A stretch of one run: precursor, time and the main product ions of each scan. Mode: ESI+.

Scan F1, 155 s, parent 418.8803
412.8884;100
383.2780;39
339.1721;36
260.0804;36
228.0532;44
192.0792;36
166.9049;42
145.0454;36
116.0402;36
100.0752;40

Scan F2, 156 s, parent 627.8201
627.8162;100
427.6994;35
390.2446;42
365.2384;38
270.1171;35
269.1443;37
235.1047;41
181.0455;41
130.0775;37
129.1112;49

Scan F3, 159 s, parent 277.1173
277.1151;50
250.0766;41
231.1194;40
201.0504;35
195.1413;32
191.0337;38
166.0861;100
149.0154;56
120.0802;34
99.0517;43

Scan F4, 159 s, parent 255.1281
252.0295;46
239.1793;50
239.1557;56
209.1152;52
196.0972;51
195.0973;100
147.0828;60
145.1029;50
118.9903;58
83.0190;49

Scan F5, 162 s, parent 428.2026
410.2239;90
407.0532;57
399.2539;55
388.2092;77
313.9192;58
226.1020;100
184.0780;53
183.1029;50
140.0659;78
130.0843;51

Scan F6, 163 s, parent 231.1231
214.1180;69
213.1105;100
192.0213;77
188.9703;57
174.9561;52
166.0994;82
157.0863;79
151.1145;79
149.0518;57
109.0997;69

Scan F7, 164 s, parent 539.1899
539.1946;100
498.4955;41
402.1628;38
273.0426;38
267.1391;43
254.0596;39
181.0856;39
181.0465;34
177.1004;38
175.0363;60

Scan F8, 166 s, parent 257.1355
257.1367;100
253.1701;26
239.1291;23
217.9662;20
195.0968;22
187.1112;19
173.9296;20
165.0532;20
137.1335;23
117.0575;22

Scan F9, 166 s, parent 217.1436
217.1431;100
192.9453;31
186.0685;30
183.1298;46
181.0883;51
177.1163;30
141.0983;34
131.1089;40
127.0728;36
111.0875;36

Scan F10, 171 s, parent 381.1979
364.1947;100
364.0202;93
347.2264;99
345.1846;82
223.2099;83
216.1271;92
205.1328;80
169.0486;94
143.1079;82
116.1152;92

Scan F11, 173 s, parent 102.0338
97.0263;100
90.5301;58

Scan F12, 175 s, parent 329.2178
329.2151;100
253.0878;33
251.0647;28
198.0680;29
193.1552;28
189.1289;36
189.0946;28
175.1259;38
161.0653;41
155.1167;34

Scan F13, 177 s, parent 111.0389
109.0187;78
87.0053;100

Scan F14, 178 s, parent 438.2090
397.2386;26
250.1521;24
250.1249;25
249.1108;100
245.8008;25
187.0800;23
173.0602;25
159.0834;26
158.0721;22
125.0996;29

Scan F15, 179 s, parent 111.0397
101.8509;13
99.9599;26
99.9062;9
99.0101;50
97.0302;43
96.0077;100
88.0236;62
79.0164;46

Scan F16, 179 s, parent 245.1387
245.1418;100
189.1164;89
184.1373;42
173.1099;37
171.1005;35
169.1208;50
166.9691;32
125.1106;34
125.0951;73
97.1036;33

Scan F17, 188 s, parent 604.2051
604.2069;100
581.3741;22
441.1824;22
441.1464;38
309.1230;20
305.1409;29
272.1435;20
237.0199;21
233.0792;22
183.1380;21

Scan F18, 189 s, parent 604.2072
604.2130;100
471.1152;23
442.1410;23
441.1515;54
440.1461;27
393.6649;26
267.1002;26
235.0712;27
182.0607;36
163.0773;28

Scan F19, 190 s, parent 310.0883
310.0918;31
291.1913;35
291.1025;55
263.1068;100
245.0939;37
220.0840;58
217.1021;36
211.0732;30
183.0775;42
172.9740;27

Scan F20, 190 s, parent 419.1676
383.1503;100
366.2308;68
331.1161;81
330.1124;96
269.0792;90
267.0677;60
203.0992;58
168.0781;58
167.0702;75
145.0622;58

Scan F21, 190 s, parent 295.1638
295.1613;100
293.2778;15
277.1642;23
267.0742;19
237.1453;16
233.2217;16
227.0336;14
219.1388;13
219.0800;13
139.0502;18

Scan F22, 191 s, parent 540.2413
507.4828;37
301.0878;38
221.1623;37
221.1194;35
181.0516;97
177.0908;54
163.0747;100
151.0926;43
140.0683;38
137.0544;35

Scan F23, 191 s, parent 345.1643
291.1593;70
267.0969;68
251.1151;63
233.1124;56
224.0660;66
176.0544;52
164.0790;51
163.0768;100
137.0613;56
131.0497;56

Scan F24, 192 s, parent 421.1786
383.1439;33
352.1274;27
331.1148;28
330.1017;32
285.0735;27
265.0812;26
247.0959;30
233.0753;100
207.1020;39
167.0678;57

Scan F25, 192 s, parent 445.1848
445.1804;100
443.2389;43
415.7383;47
346.6635;34
339.1794;34
241.1417;38
234.1121;31
221.1534;32
221.1120;47
207.1736;43

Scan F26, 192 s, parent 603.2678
433.1779;13
416.1651;15
415.1649;100
264.0840;13
263.0805;43
245.0702;70
227.0592;35
211.0990;15
181.0509;20
167.0710;18

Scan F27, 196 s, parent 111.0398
109.1039;30
108.0144;93
93.0670;100
91.0662;26
87.0016;82

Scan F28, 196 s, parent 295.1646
295.1643;85
285.0735;42
280.1243;49
277.1535;100
216.0919;36
162.0963;37
151.1097;38
139.0772;36
135.0810;47
121.0387;38

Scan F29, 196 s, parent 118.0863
118.0859;100
103.3814;19

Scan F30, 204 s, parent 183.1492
183.1528;100
177.9853;32
166.0943;29
165.9969;30
165.0889;26
159.9703;42
156.1394;72
143.1102;26
141.9828;27
97.9684;36

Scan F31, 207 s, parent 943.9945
943.9876;100
899.7372;32
878.9584;26
878.7050;29
618.3289;29
604.7950;26
519.0357;28
410.1515;31
239.0963;25
205.0843;28

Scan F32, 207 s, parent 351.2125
351.2158;100
349.2097;35
335.2005;29
334.2040;28
320.0990;30
293.1383;31
271.1670;27
199.0541;30
141.0865;29
109.0644;27

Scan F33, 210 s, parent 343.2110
311.1799;46
309.1155;55
293.1757;56
291.1045;60
281.1765;48
281.1204;51
239.1270;54
164.0823;46
121.0637;49
95.0509;100

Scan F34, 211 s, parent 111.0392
101.9553;17
99.0109;100
93.0363;58
74.9753;62

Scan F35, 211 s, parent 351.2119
351.2116;100
349.2035;17
317.8162;22
292.1147;14
290.1948;22
287.1044;14
189.0086;15
171.1148;14
156.8846;15
100.0852;25

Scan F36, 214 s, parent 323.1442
323.1469;100
307.1477;23
306.2042;25
300.9223;23
273.8349;23
243.0874;27
203.0708;19
123.1219;23
120.1097;27
109.0976;27

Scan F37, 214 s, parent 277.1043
256.1171;53
207.1392;35
205.0957;8
201.0673;35
149.0275;100
80.9455;40

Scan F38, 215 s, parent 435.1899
435.1928;100
419.1960;12
418.1850;16
417.1841;29
402.1553;20
121.0409;22
107.0505;25
105.0721;11
93.0441;10
87.0462;11

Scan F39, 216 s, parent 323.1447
323.1435;100
303.1718;24
289.1766;31
281.1769;23
275.9083;24
273.1843;24
239.0689;29
223.9711;34
196.1314;26
162.0965;22

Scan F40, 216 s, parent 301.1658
283.1270;60
254.8876;56
233.1127;54
221.9170;52
181.0618;64
137.0624;100
133.0877;47
131.0522;60
121.0398;71
112.9940;55

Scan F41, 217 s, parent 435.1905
435.1891;100
417.1798;24
390.0604;19
277.0982;19
209.1182;18
181.0509;18
133.0638;24
127.1155;18
121.0396;21
108.0578;25

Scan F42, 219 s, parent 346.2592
329.0883;56
293.2027;51
239.1237;56
189.0959;68
173.1961;60
165.1246;100
153.1127;56
152.1156;77
125.0594;56
112.9304;64

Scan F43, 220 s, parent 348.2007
311.1952;72
306.1244;88
271.2094;88
191.1407;71
189.0959;88
179.1033;71
173.0836;85
172.1043;86
123.0821;77
102.0295;100

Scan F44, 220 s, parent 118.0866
118.0879;100
102.0536;5
101.0000;24

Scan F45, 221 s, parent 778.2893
605.2449;26
485.1071;28
463.0039;26
453.2643;36
344.1035;28
343.1001;56
241.0800;29
211.0717;36
184.0753;37
181.0494;100

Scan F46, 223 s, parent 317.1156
317.1146;73
297.0177;77
276.1955;72
207.1136;86
201.0082;76
155.1069;80
150.0779;74
150.0584;74
129.0571;100
107.0536;89

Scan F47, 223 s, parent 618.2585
618.2673;100
616.2548;51
615.2632;57
607.3058;42
599.2463;40
584.6093;43
449.0083;40
388.1585;42
306.9528;43
293.1758;40

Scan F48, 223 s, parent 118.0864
118.0842;100
101.0041;36
99.0794;12

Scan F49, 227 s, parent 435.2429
435.2383;100
418.2092;33
349.1887;33
323.1330;35
308.2008;32
249.0968;37
245.1450;33
226.0941;33
225.0789;33
224.1018;39

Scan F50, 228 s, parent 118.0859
118.0843;100
107.5149;25

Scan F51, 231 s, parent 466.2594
464.2412;54
447.2481;100
431.2264;86
246.1501;51
245.1413;60
211.0979;58
189.1143;68
187.0950;80
164.1046;68
125.0996;68

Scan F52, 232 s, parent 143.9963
126.9990;94
102.9736;100
84.9575;65

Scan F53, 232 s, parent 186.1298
186.1268;51
181.1233;92
172.0706;43
170.0893;64
165.9971;42
163.1087;50
154.0787;41
145.1078;100
121.0704;35
97.1028;42

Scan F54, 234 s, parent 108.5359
104.0333;70
99.0240;25
96.0127;100

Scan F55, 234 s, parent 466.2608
429.2154;87
423.2178;83
413.2372;78
411.6627;92
405.2665;96
383.2081;85
335.1678;97
267.1815;100
217.1511;85
89.0626;92

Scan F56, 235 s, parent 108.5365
98.5123;100
97.5183;46
96.0083;35
87.0053;38
86.5053;64

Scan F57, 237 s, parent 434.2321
399.2025;64
355.2397;70
231.1157;66
221.1473;67
213.1106;100
191.1105;83
184.0724;76
181.0480;60
177.0527;73
163.1102;69

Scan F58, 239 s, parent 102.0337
97.0302;46
88.0235;100

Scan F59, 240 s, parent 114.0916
114.0922;100
91.5410;24

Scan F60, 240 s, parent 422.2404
388.2014;44
387.1992;43
385.2193;40
298.9359;38
267.2205;42
227.1269;100
199.0966;37
148.1238;40
133.0853;36
76.9417;37

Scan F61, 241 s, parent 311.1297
295.1875;37
273.1873;33
259.1388;41
223.1475;34
213.0722;41
212.0780;35
211.0762;100
196.0449;40
195.1080;36
94.0419;37

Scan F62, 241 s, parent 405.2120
387.2016;55
373.2212;82
371.1281;51
244.1300;56
231.1277;100
227.1304;65
213.1679;55
206.0192;56
203.1304;65
97.1046;62

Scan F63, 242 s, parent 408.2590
374.2866;52
374.2275;82
373.2204;100
293.1587;50
245.1411;49
175.1666;47
175.0614;47
123.0888;54
119.0814;58
100.9521;55

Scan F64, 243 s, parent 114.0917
114.0930;100
97.1007;12
93.5375;23
79.0519;23

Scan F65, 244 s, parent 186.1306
181.1285;100
172.0679;53
167.1053;32
164.1071;15
163.1139;37
145.1029;50
144.1109;21
143.9963;18

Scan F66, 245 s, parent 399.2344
399.2359;100
382.2476;32
364.2327;30
310.2354;39
277.7074;34
271.1115;28
263.0836;29
203.1046;35
165.0902;33
159.1211;31

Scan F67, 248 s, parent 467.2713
467.2708;100
450.2712;42
449.2664;81
431.2686;30
428.2471;26
366.1971;25
303.1650;26
220.9379;29
211.1355;29
171.0916;30

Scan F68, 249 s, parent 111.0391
97.0303;77
88.0229;100
87.0054;77
74.9805;98

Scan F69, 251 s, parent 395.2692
393.2740;16
384.6885;17
381.2728;21
313.1275;16
278.1868;19
217.1630;17
123.0757;19
119.0889;18
118.0873;100
91.0529;19

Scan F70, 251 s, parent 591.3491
531.0204;9
453.1885;9
279.1942;16
278.2257;20
278.1910;100
232.1182;10
231.1137;10
218.1191;9
199.1188;9
175.0457;11

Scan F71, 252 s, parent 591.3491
539.9494;52
388.9228;58
283.1002;61
279.1970;55
278.1906;100
246.0878;68
230.1447;62
181.0564;52
133.0889;57
98.9865;61

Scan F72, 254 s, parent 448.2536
431.2115;61
430.3145;50
415.2349;68
413.2201;95
363.0879;62
245.1364;79
227.1295;100
189.1136;77
138.1014;58
123.0808;82

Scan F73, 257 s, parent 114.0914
114.0923;100
97.0303;17

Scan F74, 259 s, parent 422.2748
422.2697;76
387.2350;100
368.2578;77
235.1354;63
227.1261;79
205.1215;63
172.1045;87
126.1000;70
117.0812;70
109.1081;86

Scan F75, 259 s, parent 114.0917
114.0910;100
95.0432;32

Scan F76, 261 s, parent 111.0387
109.0395;65
105.0149;64
101.0500;7
99.0153;70
98.9113;27
98.0177;75
97.0283;60
96.0107;59
88.0235;100

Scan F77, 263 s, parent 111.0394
109.5154;47
107.5150;50
101.1340;41
99.5311;40
99.1546;26
98.5242;17
98.5097;100
96.7817;30
89.5059;53

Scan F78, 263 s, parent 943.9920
943.9968;100
919.2396;31
890.8093;41
603.3148;29
511.3561;30
418.3042;31
277.1577;37
259.0941;34
224.0631;31
207.0649;32

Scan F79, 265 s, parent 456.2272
456.2231;100
453.4171;22
317.1647;18
267.1199;34
252.1497;23
249.0876;24
239.1252;32
213.1478;23
132.9868;22
118.0901;22

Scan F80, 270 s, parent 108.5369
98.5143;100
90.9467;80

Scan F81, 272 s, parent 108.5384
98.5380;6
98.5133;100
98.0138;34
97.5302;15
97.5165;34
87.0056;32

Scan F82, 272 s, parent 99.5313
99.5309;100
97.0088;50
90.5266;59
88.0245;47
82.1952;5

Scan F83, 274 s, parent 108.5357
99.5332;56
98.5117;100
97.5107;41
88.6992;20
87.0055;50

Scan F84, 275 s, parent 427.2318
412.2678;53
375.2603;52
348.2309;57
295.2216;58
287.1650;59
259.1740;100
223.1385;58
180.0172;53
149.0567;54
101.0600;56

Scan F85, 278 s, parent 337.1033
335.1857;84
321.1845;57
319.2812;57
290.2047;51
277.2004;39
277.1459;77
241.1354;28
204.0890;43
200.9544;47
97.0262;100

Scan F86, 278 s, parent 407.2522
407.2567;100
405.2197;20
391.2416;18
371.2392;19
359.1173;12
317.1822;12
155.1118;15
140.0542;17
139.0482;34
125.1040;12

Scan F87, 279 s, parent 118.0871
118.2283;12
118.0871;100

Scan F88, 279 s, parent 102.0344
97.0285;100
88.0227;50
84.9593;51
79.0195;61

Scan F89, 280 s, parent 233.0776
233.0778;100
211.9363;27
173.0970;26
147.0805;31
124.9996;25
123.1176;28

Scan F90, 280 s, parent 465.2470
465.2425;42
404.2869;34
362.1982;35
297.1418;32
261.1237;32
245.1409;32
228.1315;27
133.0640;100
133.0005;41
114.0891;34

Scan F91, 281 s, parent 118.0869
118.0863;100
76.0377;16

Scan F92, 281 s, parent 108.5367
99.0142;100
98.9766;28
98.0084;80
81.0672;78
78.0056;84

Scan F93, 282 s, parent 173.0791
173.0775;100
79.0184;46

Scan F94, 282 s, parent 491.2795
491.2806;100
488.3441;42
435.0989;35
390.2254;35
365.2464;37
344.1550;39
321.1208;43
283.0600;35
247.0867;35
122.9323;34

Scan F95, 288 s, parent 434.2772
409.7331;97
398.1982;75
393.8268;80
370.1982;90
309.1789;82
282.9095;100
246.1407;79
245.1281;87
229.1474;97
155.1119;100

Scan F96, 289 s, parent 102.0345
97.0278;46
88.0226;100

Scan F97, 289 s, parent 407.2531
407.2511;100
374.2292;22
336.9100;22
233.1369;21
223.9383;20
184.0835;20
173.1572;27
155.1416;23
125.0352;21
121.0397;20

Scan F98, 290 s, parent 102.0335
97.0303;43
88.0238;100
85.0308;29
79.0184;60

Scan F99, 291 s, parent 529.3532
529.3456;100
519.0226;46
461.2051;42
367.2095;39
363.2015;46
208.1018;43
203.1050;43
201.1557;45
149.1345;50
109.0650;39

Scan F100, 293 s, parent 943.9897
943.9946;100
895.6459;24
882.3157;28
826.8187;23
823.5522;21
680.1441;20
373.1877;20
365.2692;21
359.2268;21
219.1096;21

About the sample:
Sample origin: Homo sapiens
Acquired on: maXis
Treatment: common beauty products applied
Clinical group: healthy
Method: C18 positive ESI, maXis Q-TOF
Time: week 6.5
Material: skin swab, Arm
Project: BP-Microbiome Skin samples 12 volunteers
